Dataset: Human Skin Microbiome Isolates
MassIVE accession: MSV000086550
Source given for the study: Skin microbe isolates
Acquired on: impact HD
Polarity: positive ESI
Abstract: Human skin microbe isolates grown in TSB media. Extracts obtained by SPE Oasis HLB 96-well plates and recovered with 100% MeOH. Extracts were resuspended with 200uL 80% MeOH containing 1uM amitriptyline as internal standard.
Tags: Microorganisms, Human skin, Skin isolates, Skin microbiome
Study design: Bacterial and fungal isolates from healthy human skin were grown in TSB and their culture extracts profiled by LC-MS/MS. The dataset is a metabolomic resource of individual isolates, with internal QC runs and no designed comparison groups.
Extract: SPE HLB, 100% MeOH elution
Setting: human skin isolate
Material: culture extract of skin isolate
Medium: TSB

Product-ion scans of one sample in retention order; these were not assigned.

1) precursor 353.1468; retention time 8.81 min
Mass: 197.058 230.119 247.117 293.123 351.163 351.196 353.147
Abundance: 5 5 5 11 8 5 100

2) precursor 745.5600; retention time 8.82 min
Mass: 88.080 158.940 200.933 226.934 240.951 523.305 633.430 634.440 635.437 647.442 703.425 704.431 743.604 745.561
Abundance: 5 2 2 3 2 1 5 2 2 2 4 2 1 100

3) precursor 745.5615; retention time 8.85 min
Mass: 88.080 132.961 158.940 172.957 200.932 226.933 240.949 437.201 633.435 634.433 635.442 703.419 704.429 745.563
Abundance: 5 1 1 2 2 2 1 1 6 3 2 2 1 100

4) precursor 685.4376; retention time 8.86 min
Mass: 685.438
Abundance: 100

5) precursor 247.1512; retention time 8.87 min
Mass: 107.033 124.059 125.063 148.063 149.064 165.092
Abundance: 6 100 7 30 3 11

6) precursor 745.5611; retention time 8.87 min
Mass: 88.080 90.945 158.940 200.932 226.932 240.947 323.131 521.308 633.432 634.440 635.443 685.435 703.435 745.561
Abundance: 4 1 2 2 2 1 1 1 7 2 2 1 2 100

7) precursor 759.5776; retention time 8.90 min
Mass: 90.945 101.040 102.097 158.940 205.027 226.934 240.947 647.448 648.458 756.690 757.378 757.571 757.647 759.577
Abundance: 1 2 6 2 1 5 1 5 1 1 2 3 3 100

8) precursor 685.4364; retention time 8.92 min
Mass: 226.933 685.437
Abundance: 1 100

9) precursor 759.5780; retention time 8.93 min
Mass: 101.039 102.097 123.013 158.942 226.934 229.139 240.953 647.452 648.449 649.459 757.384 757.551 757.648 759.577
Abundance: 2 4 1 1 4 1 1 6 2 2 1 1 1 100

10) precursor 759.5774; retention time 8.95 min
Mass: 101.039 102.097 158.940 177.030 200.932 226.934 240.953 391.271 647.457 648.450 756.450 757.388 757.582 759.578
Abundance: 1 5 2 1 1 2 1 1 4 2 1 2 2 100

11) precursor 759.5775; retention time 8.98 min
Mass: 101.042 102.098 123.013 132.959 158.941 172.955 200.933 226.931 517.311 647.451 648.453 757.374 757.576 759.577
Abundance: 1 4 1 1 1 1 1 2 1 5 2 1 1 100

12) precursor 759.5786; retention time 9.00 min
Mass: 90.943 101.041 102.098 158.942 200.933 216.903 226.931 240.951 647.449 648.451 649.467 757.385 757.669 759.578
Abundance: 1 1 4 1 1 1 3 1 8 2 1 1 1 100

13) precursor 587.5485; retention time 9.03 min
Mass: 90.946 148.956 158.941 177.028 181.064 200.930 226.932 437.190 519.257 520.259 585.282 585.483 585.530 587.547
Abundance: 6 4 8 3 4 5 4 4 41 14 4 4 17 100

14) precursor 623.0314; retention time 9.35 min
Mass: 289.931 331.943 351.950 393.964 413.971 415.968 455.981 457.980 475.989 477.985 540.004 541.009 558.013 623.031
Abundance: 11 14 13 24 18 11 23 7 24 39 100 8 35 69

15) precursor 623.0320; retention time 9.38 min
Mass: 289.928 331.941 351.951 373.955 393.963 413.970 415.964 455.983 475.990 477.985 540.004 541.003 558.017 623.030
Abundance: 8 13 13 6 27 14 19 22 21 39 100 9 36 84

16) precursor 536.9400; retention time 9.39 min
Mass: 70.030 84.047 120.053 129.075 136.048 169.111 197.108 217.115 226.138 240.117 245.112 263.123 264.127 389.177
Abundance: 23 16 25 33 16 25 21 15 30 14 15 100 22 23

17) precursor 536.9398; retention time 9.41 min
Mass: 70.030 84.047 120.053 129.075 136.050 169.111 197.109 217.115 226.137 240.118 263.124 264.128 326.160 389.177
Abundance: 31 23 16 42 19 36 16 17 26 15 100 17 15 17

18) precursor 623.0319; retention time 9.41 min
Mass: 289.930 331.943 351.951 393.964 413.969 415.966 455.981 457.976 475.990 477.984 540.003 541.006 558.014 623.031
Abundance: 7 12 9 22 13 12 17 5 20 34 100 8 30 74

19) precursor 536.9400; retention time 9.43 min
Mass: 70.030 84.048 120.052 129.075 136.050 166.065 169.110 197.109 217.115 226.138 240.119 263.125 264.129 326.159
Abundance: 40 31 19 39 15 13 35 11 22 42 13 100 23 19

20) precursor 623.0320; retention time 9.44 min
Mass: 289.930 331.942 351.951 393.963 413.971 415.965 455.982 457.979 475.989 477.985 540.003 541.007 558.014 623.031
Abundance: 6 12 9 20 13 13 23 6 21 37 100 10 31 81

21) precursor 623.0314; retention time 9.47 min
Mass: 269.923 289.930 331.943 351.950 393.963 413.972 415.966 455.983 475.989 477.985 540.004 541.007 558.014 623.032
Abundance: 6 8 15 10 24 17 13 20 27 40 100 10 34 85

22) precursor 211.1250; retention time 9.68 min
Mass: 70.030 72.010 86.064 98.028 112.962 114.062 122.994 130.974 138.101 148.988 153.041 154.049 183.127 211.126
Abundance: 72 16 32 73 17 48 22 17 77 16 16 83 30 100

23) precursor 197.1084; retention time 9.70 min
Mass: 70.029 72.902 98.030 98.944 116.958 124.084 124.992 132.932 134.973 142.928 150.944 153.043 154.049 197.107
Abundance: 63 26 64 49 22 52 29 100 17 17 57 23 93 30

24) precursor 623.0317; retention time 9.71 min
Mass: 289.930 331.943 351.950 393.963 413.969 415.966 455.981 457.978 475.990 477.984 540.003 541.006 558.015 623.031
Abundance: 8 14 11 27 17 14 22 7 25 41 100 9 33 78

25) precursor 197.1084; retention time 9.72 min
Mass: 70.030 72.903 98.029 98.945 116.957 124.085 124.992 132.932 141.114 150.944 153.040 154.049 169.111 197.107
Abundance: 35 17 34 53 20 44 30 71 15 29 15 100 28 33

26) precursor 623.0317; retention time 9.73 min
Mass: 289.931 331.944 351.951 393.963 413.970 415.966 455.982 457.978 475.989 477.985 540.004 541.007 558.014 623.032
Abundance: 9 14 10 26 16 14 21 7 24 40 100 10 33 84

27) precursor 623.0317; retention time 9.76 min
Mass: 289.931 331.943 351.951 393.963 413.970 415.966 455.982 457.980 475.990 477.985 540.004 541.005 558.015 623.032
Abundance: 7 15 9 23 14 14 21 7 23 38 100 9 30 75

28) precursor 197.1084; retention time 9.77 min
Mass: 70.030 72.047 72.903 98.029 98.944 124.084 124.991 132.931 136.993 150.944 153.040 154.049 169.110 197.106
Abundance: 41 14 26 35 38 44 31 38 20 27 27 100 19 35

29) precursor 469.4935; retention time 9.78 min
Mass: 70.030 84.048 110.042 120.052 129.075 130.975 136.051 148.987 169.110 223.032 226.137 231.107 263.123 266.147
Abundance: 80 59 44 45 100 65 64 55 37 23 53 39 86 32

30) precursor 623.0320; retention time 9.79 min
Mass: 289.930 331.944 351.951 393.963 413.970 415.966 455.982 457.978 475.990 477.984 540.003 541.005 558.014 623.031
Abundance: 9 14 10 24 17 15 21 7 22 39 100 9 33 79

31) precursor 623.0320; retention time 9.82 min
Mass: 289.929 331.943 351.950 393.962 413.970 415.966 455.982 457.978 475.989 477.985 540.003 541.007 558.015 623.032
Abundance: 8 14 10 27 17 14 20 7 25 38 100 9 31 79

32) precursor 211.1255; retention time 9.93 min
Mass: 70.030 86.063 92.989 98.029 104.983 114.063 122.994 134.996 138.102 153.041 154.049 155.130 183.128 211.125
Abundance: 93 25 10 71 17 30 24 23 87 12 100 26 37 83

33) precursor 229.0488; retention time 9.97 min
Mass: 104.983 106.978 116.984 122.996 124.992 125.044 134.997 136.994 146.997 149.013 155.005 161.016 173.018 209.040
Abundance: 27 29 34 54 76 14 100 31 14 16 27 31 22 26

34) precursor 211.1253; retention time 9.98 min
Mass: 70.030 86.063 98.029 104.984 111.998 114.063 122.995 132.982 134.998 138.101 154.050 155.130 183.128 211.125
Abundance: 64 24 64 12 11 32 33 11 22 75 100 20 31 70

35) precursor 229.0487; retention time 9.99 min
Mass: 104.982 106.978 116.985 118.981 122.995 124.992 132.983 134.997 136.993 149.014 153.009 155.005 161.015 209.040
Abundance: 24 25 35 14 67 69 18 100 29 14 28 33 30 27

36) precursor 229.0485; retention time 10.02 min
Mass: 104.982 106.978 116.984 122.996 124.992 125.045 132.981 134.997 136.992 155.006 161.015 173.018 181.075 209.040
Abundance: 33 39 57 50 94 10 30 100 49 34 45 31 17 21

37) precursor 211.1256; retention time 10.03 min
Mass: 70.030 86.063 98.029 104.984 114.063 116.984 122.997 134.999 138.102 153.041 154.049 155.054 183.128 211.125
Abundance: 84 17 61 10 28 13 34 10 76 18 100 13 39 58
